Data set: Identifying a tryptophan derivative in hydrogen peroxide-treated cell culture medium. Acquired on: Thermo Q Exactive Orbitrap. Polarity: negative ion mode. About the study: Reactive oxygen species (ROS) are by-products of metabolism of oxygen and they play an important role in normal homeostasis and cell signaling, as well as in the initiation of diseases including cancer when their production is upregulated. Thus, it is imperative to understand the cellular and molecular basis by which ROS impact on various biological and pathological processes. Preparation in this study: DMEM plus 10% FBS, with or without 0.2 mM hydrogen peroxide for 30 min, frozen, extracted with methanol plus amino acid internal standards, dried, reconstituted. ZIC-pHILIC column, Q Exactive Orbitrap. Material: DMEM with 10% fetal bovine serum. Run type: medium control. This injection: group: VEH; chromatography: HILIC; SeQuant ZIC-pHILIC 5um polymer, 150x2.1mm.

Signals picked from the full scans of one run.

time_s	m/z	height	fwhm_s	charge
203	311.1867	5.9e4	5	-
203	165.0548	5.4e4	6	-
203	217.1080	4.7e4	9	-
203	167.0193	4.7e4	9	-
203	149.0598	4.6e4	8	-
203	189.1125	4.0e4	13	-
203	280.1226	3.9e4	8	-
203	169.0861	3.8e4	13	-
203	127.0754	3.7e4	24	-
205	113.0048	7.4e4	17	-
207	94.9919	5.2e4	38	-
207	141.9227	3.8e4	52	-
207	186.0667	1.9e4	16	-
208	169.0974	1.2e5	87	-
208	162.9592	1.0e5	195	-
208	80.0107	9.2e4	38	-
208	93.0178	7.6e4	7	-
208	357.0619	5.9e4	12	-
208	139.9745	4.1e4	31	-
208	140.9646	3.9e4	34	-
208	283.1189	2.9e4	15	-
208	353.5430	2.2e4	21	-
209	112.9184	1.2e5	12	-
209	113.0281	7.3e4	16	-
209	91.0390	7.1e4	54	-
209	74.9927	6.8e4	37	-
209	166.9565	6.6e4	198	-
209	156.9422	5.9e4	27	-
209	206.0463	5.5e4	100	-
209	168.0493	5.1e4	364	-
209	112.9689	4.1e4	13	-
209	250.0366	4.0e4	45	-
209	199.0064	3.9e4	22	-
209	178.0264	3.5e4	13	-
209	164.0344	3.1e4	16	-
209	199.0607	3.0e4	14	-
209	127.8963	2.9e4	30	-
209	113.0014	2.6e4	15	-
209	136.0142	2.4e4	15	-
209	294.1111	1.9e4	12	-
211	135.0441	1.7e5	30	-
211	69.0049	1.2e5	15	-
211	68.9845	9.0e4	12	-
211	107.0156	6.1e4	10	-
211	228.9315	5.6e4	42	-
211	905.0699	3.8e4	14	-
211	107.9330	3.6e4	42	-
211	220.0335	3.6e4	15	-
211	126.0549	3.2e4	48	-
211	116.0342	3.1e4	11	-
211	135.9699	2.9e4	23	-
211	140.0707	2.7e4	41	-
211	94.9630	2.6e4	5	-
211	124.0394	2.3e4	16	-
211	279.3437	2.0e4	18	-
212	113.3150	3.4e4	13	-
212	461.7737	3.4e4	32	-
212	112.6542	3.3e4	12	-
213	226.9781	1.3e5	12	-
213	146.9650	5.7e4	14	-
213	188.0346	5.3e4	22	-
213	180.9573	4.3e4	15	-
213	204.9127	4.1e4	48	-
213	628.5187	3.3e4	25	-
213	272.0187	2.7e4	22	-
213	222.9146	2.5e4	18	-
213	157.1319	2.4e4	16	-
215	83.0250	6.1e4	12	-
215	165.0408	4.5e4	10	-
215	139.0696	4.1e4	74	-
215	96.0193	3.6e4	8	-
215	178.0226	3.4e4	13	-
215	254.1045	3.0e4	10	-
215	146.0479	3.0e4	16	-
215	259.0949	2.9e4	58	-
215	265.1207	2.8e4	16	-
215	219.0995	2.7e4	13	-
215	153.0408	2.6e4	20	-
216	250.0846	5.3e4	7	-
216	102.0550	3.5e4	436	-
216	226.0925	3.2e4	101	-
216	100.5645	2.2e4	15	-
216	115.4439	2.1e4	12	-
216	205.0839	2.0e4	11	-
218	202.0286	1.1e5	18	-
218	230.0681	3.1e4	67	-
218	105.0546	2.7e4	20	-
218	113.1296	2.4e4	12	-
219	113.0500	1.4e5	13	-
219	112.9193	1.1e5	15	-
219	193.1074	8.9e4	21	-
219	188.9386	8.8e4	197	-
219	137.0234	8.4e4	18	-
219	213.0552	5.6e4	16	-
219	116.9274	4.4e4	42	-
219	72.0079	4.0e4	59	-
219	113.0081	3.9e4	10	-
219	122.0236	2.8e4	88	-
219	276.9317	2.7e4	12	-
219	226.2699	2.3e4	21	-
219	186.9995	2.3e4	24	-
219	185.1176	2.0e4	9	-
220	151.0391	7.4e4	14	-
220	172.9906	4.6e4	9	-
220	148.0870	3.9e4	74	-
220	160.0428	3.5e4	40	-
220	154.0864	2.0e4	6	-
221	122.9665	7.8e4	203	-
223	131.0703	1.1e5	33	-
223	186.0666	2.6e4	33	-
223	138.0186	2.2e4	8	-
224	112.9633	1.7e5	9	-
224	91.0389	5.0e4	38	-
224	171.0113	3.8e4	17	-
224	180.0328	3.7e4	20	-
225	188.0651	2.1e4	11	-
226	293.1272	2.3e4	39	-
228	91.0364	1.0e5	9	-
228	228.0999	3.6e4	43	-
228	241.1205	3.1e4	85	-
228	281.1157	2.2e4	28	-
228	162.0493	2.0e4	8	-
228	236.0787	2.0e4	13	-
229	148.9999	1.7e5	13	-
229	104.0244	1.5e5	42	-
229	69.0083	1.3e5	65	-
229	93.0273	3.7e4	6	-
229	185.0573	3.6e4	56	-
229	96.0318	3.5e4	63	-
229	203.1045	2.8e4	60	-
229	206.1042	2.8e4	6	-
229	112.0586	2.5e4	35	-
229	254.1046	2.5e4	51	-
229	235.0735	2.4e4	76	-
229	276.1003	2.3e4	31	-
229	116.0342	2.2e4	39	-
229	279.0847	2.0e4	9	-
230	122.0362	2.8e4	13	-
230	127.8962	2.2e4	13	-
232	162.0857	2.4e4	40	-
232	127.0754	2.1e4	15	-
233	125.1078	4.4e4	15	-
233	131.0604	3.3e4	79	-
233	203.0762	3.0e4	49	-
233	244.0838	2.8e4	69	-
233	273.1106	2.5e4	26	-
233	120.0318	2.3e4	9	-
233	136.0142	2.0e4	21	-
235	91.0053	1.2e5	17	-
235	91.0370	1.1e5	16	-
235	137.0710	6.5e4	98	-
235	181.9732	2.7e4	9	-
235	124.0393	2.5e4	31	-
235	224.0687	2.2e4	32	-
235	291.1116	1.8e4	8	-
236	164.0569	1.2e5	71	-
236	143.0354	1.2e5	62	-
236	200.0572	1.1e5	60	-
236	119.0352	1.0e5	59	-
236	155.0354	9.7e4	42	-
236	251.1049	7.8e4	39	-
236	242.1044	7.4e4	21	-
236	199.0620	7.2e4	33	-
236	134.0059	7.1e4	15	-
236	160.0701	6.9e4	66	-
236	79.0291	6.5e4	55	-
236	126.0662	5.4e4	59	-
236	214.1093	5.3e4	51	-
236	153.0659	4.7e4	19	-
236	165.0405	4.5e4	27	-
236	175.0981	4.4e4	31	-
236	246.0995	3.8e4	20	-
236	109.0190	3.5e4	78	-
236	107.0602	3.5e4	124	-
236	150.0493	3.5e4	99	-
236	132.0302	3.4e4	46	-
236	202.1092	3.3e4	55	-
236	190.0615	3.1e4	132	-
236	149.0346	3.1e4	21	-
236	141.0196	3.0e4	58	-
236	108.0466	2.9e4	107	-
236	221.1040	2.9e4	20	-
236	123.0565	2.9e4	9	-
236	135.0190	2.9e4	55	-
236	201.0969	2.8e4	37	-
236	213.0970	2.8e4	22	-
236	271.1314	2.8e4	26	-
236	294.1112	2.7e4	28	-
236	244.0951	2.7e4	35	-
236	284.1267	2.5e4	30	-
236	145.0193	2.5e4	42	-
236	77.0134	2.5e4	25	-
236	68.0243	2.4e4	45	-
236	184.0702	2.4e4	11	-
236	263.1050	2.4e4	13	-
236	160.9485	2.0e4	17	-
237	166.9776	4.7e4	12	-
237	203.0680	3.7e4	73	-
237	129.0448	3.2e4	42	-
237	94.9630	3.1e4	16	-
237	205.0837	2.4e4	13	-
237	183.0516	2.4e4	33	-
239	107.0150	1.3e5	19	-
239	106.0995	6.2e4	21	-
239	82.0408	4.4e4	11	-
240	172.9906	1.3e5	14	-
241	116.0423	2.5e4	21	-
243	137.0459	1.4e5	63	-
243	67.0290	1.1e5	62	-
243	199.0812	4.6e4	64	-
243	85.9985	4.4e4	47	-
243	83.0102	4.0e4	71	-
243	147.0747	3.6e4	58	-
243	222.0629	2.9e4	54	-
243	188.0651	2.8e4	29	-
243	97.0032	2.8e4	26	-
243	185.0655	2.7e4	35	-
243	163.0809	2.6e4	16	-
243	178.0978	2.5e4	27	-
243	108.0273	2.4e4	11	-
243	309.1223	2.4e4	8	-
243	164.0201	2.4e4	26	-
243	102.0087	2.3e4	8	-
243	905.0664	2.1e4	7	-
243	166.0806	2.1e4	31	-
243	248.1152	1.9e4	10	-
245	109.0605	2.4e4	11	-
245	206.1042	2.4e4	20	-
245	158.0813	2.3e4	37	-
245	106.0795	2.2e4	34	-
245	280.0954	2.2e4	15	-
245	239.0685	2.2e4	28	-
245	182.0928	1.9e4	9	-
248	152.0377	3.3e4	21	-
248	180.0151	2.7e4	28	-
248	220.9359	2.7e4	7	-
248	180.9573	2.2e4	11	-
248	165.0660	1.8e4	12	-
249	107.0552	1.1e5	18	-
249	215.1046	5.5e4	62	-
249	173.0654	3.4e4	128	-
249	128.0165	3.1e4	39	-
249	188.9856	2.4e4	6	-
249	145.0827	1.9e4	14	-
249	162.0044	1.9e4	11	-
251	109.0601	2.6e4	40	-
253	118.0036	2.0e4	19	-
254	188.0935	1.4e5	71	-
254	134.0462	1.3e5	37	-
254	195.9683	1.2e5	20	1
254	107.0153	1.2e5	19	-
254	172.0701	9.4e4	66	-
254	182.0465	8.6e4	57	-
254	204.9342	7.1e4	20	-
254	179.0930	6.6e4	58	-
254	238.0844	5.8e4	7	-
254	233.9843	5.0e4	11	-
254	256.0952	4.3e4	30	-
254	160.0871	4.2e4	40	-
254	134.8651	4.2e4	19	-
254	296.1267	3.9e4	29	-
254	135.0383	3.8e4	30	-
254	136.8622	3.4e4	20	-
254	254.1159	3.2e4	63	-
254	205.0837	3.1e4	37	-
254	225.7955	3.0e4	12	-
254	276.1003	3.0e4	15	-
254	132.0288	2.9e4	52	-
254	163.9073	2.8e4	23	-
254	232.1201	2.7e4	58	-
254	260.9611	2.7e4	17	-
254	281.1157	2.6e4	103	-
254	156.0306	2.5e4	37	-
254	265.1207	2.5e4	42	-
254	103.0291	2.4e4	48	-
254	149.0347	2.4e4	24	-
254	132.0323	2.4e4	10	-
254	268.1316	2.3e4	14	-
254	236.0940	2.2e4	29	-
254	219.0996	2.1e4	35	-
256	154.9415	9.9e4	17	-
256	203.8684	7.7e4	11	-
256	205.8666	5.8e4	12	-
256	221.8001	5.5e4	17	-
256	154.9977	4.3e4	12	-
256	194.9731	3.2e4	16	-
256	206.9320	2.5e4	22	-
256	125.0458	2.4e4	35	-
256	159.8859	2.2e4	16	-
256	132.0479	2.0e4	12	-
256	96.9345	2.0e4	15	-
258	194.8679	1.1e5	12	-
258	205.8320	5.5e4	15	-
258	223.7980	5.2e4	19	-
258	85.9985	2.4e4	16	-
258	159.0555	2.2e4	12	-
260	134.8637	8.9e4	19	-
260	216.8299	4.2e4	12	-
260	98.9480	3.1e4	5	-
260	87.0189	2.1e4	34	-
262	132.8668	1.7e5	20	-
262	125.8992	1.6e5	17	-
262	125.8980	1.3e5	19	-
262	212.8343	1.2e5	14	-
262	214.8325	1.0e5	14	-
262	107.9330	9.8e4	20	-
262	196.8662	8.4e4	12	-
262	190.0536	7.9e4	46	-
262	203.8338	6.8e4	14	-
262	127.8962	5.5e4	20	-
262	172.0396	5.4e4	33	-
262	91.0389	4.4e4	21	-
262	209.0450	4.2e4	47	-
262	178.0502	4.0e4	43	-
262	130.9301	3.3e4	15	-
262	207.1385	3.2e4	49	-
262	158.1258	1.9e4	12	-
264	144.0443	4.8e4	9	-
267	105.0585	7.3e4	5	-
267	184.9672	3.9e4	12	-
267	156.9421	3.3e4	40	-
267	258.1109	3.3e4	64	-
267	101.0346	3.2e4	130	-
267	294.1110	3.0e4	20	-
267	139.9745	3.0e4	89	-
267	293.1760	2.9e4	82	-
267	305.1272	2.1e4	7	-
267	226.0579	2.0e4	14	-
268	107.0147	1.1e5	24	-
268	164.8991	6.3e4	14	-
268	100.0030	2.2e4	12	-
269	162.9020	8.6e4	12	-
271	125.0539	3.4e4	67	-
271	186.0666	2.7e4	15	-
271	217.1089	2.7e4	64	-
271	211.0814	2.1e4	15	-
271	85.0032	2.1e4	10	-
271	144.0194	1.9e4	14	-
272	105.9806	2.6e4	22	-
272	136.0142	2.3e4	10	-
272	238.1090	2.1e4	25	-
272	153.0409	2.1e4	11	-
272	208.0623	2.0e4	12	-
272	185.0655	1.9e4	9	-
272	163.0809	1.9e4	12	-
273	206.1042	2.0e4	9	-
274	99.0440	2.7e4	37	-
274	135.9699	2.4e4	113	-
275	123.0566	2.3e4	10	-
277	111.0382	4.1e4	59	-
277	166.0807	3.2e4	38	-
277	83.0377	3.1e4	45	-
278	298.9136	4.5e4	106	-
279	141.9228	2.6e4	165	-
279	357.0621	2.6e4	15	-
279	284.2677	2.0e4	15	-
280	137.0234	1.9e4	39	-
284	139.0060	1.9e4	14	-
285	107.0557	7.7e4	11	-
285	91.0388	3.1e4	9	-
285	154.0864	2.3e4	45	-
285	105.9806	2.2e4	8	-
287	199.0758	1.5e5	5	-
287	232.9244	9.6e4	5	-
287	186.1128	5.1e4	49	-
287	325.1846	2.9e4	21	-
287	311.1689	2.0e4	13	-
288	137.0822	2.6e4	35	-
288	185.1540	1.8e4	20	-
293	107.0153	1.1e5	28	-
293	91.0389	3.0e4	13	-
293	320.8958	2.2e4	38	-
293	239.1399	2.0e4	19	-
293	272.0188	2.0e4	63	-
293	77.0134	1.9e4	17	-
294	85.0396	2.9e4	125	-
294	127.0026	2.2e4	14	-
294	238.1090	1.9e4	16	-
296	80.0243	7.3e4	92	-
296	114.0185	6.6e4	103	-
296	176.0379	5.3e4	36	-
296	220.9359	2.6e4	39	-
296	87.0189	2.4e4	28	-
296	276.1005	2.1e4	42	-
297	242.1158	2.3e4	35	-
297	239.0685	2.0e4	25	-
297	305.1272	1.9e4	13	-
300	117.0546	7.9e4	34	-
300	146.0271	4.1e4	20	-
300	183.0517	2.5e4	50	-
300	146.9650	2.4e4	57	-
301	254.1046	2.9e4	36	-
302	145.0193	2.0e4	34	-
303	221.1040	2.9e4	77	-
305	107.0147	7.4e4	11	-
306	68.0243	2.7e4	42	-
306	91.0389	2.7e4	11	-
306	222.0629	2.6e4	29	-
306	188.0652	2.1e4	48	-
306	106.0004	1.9e4	33	-
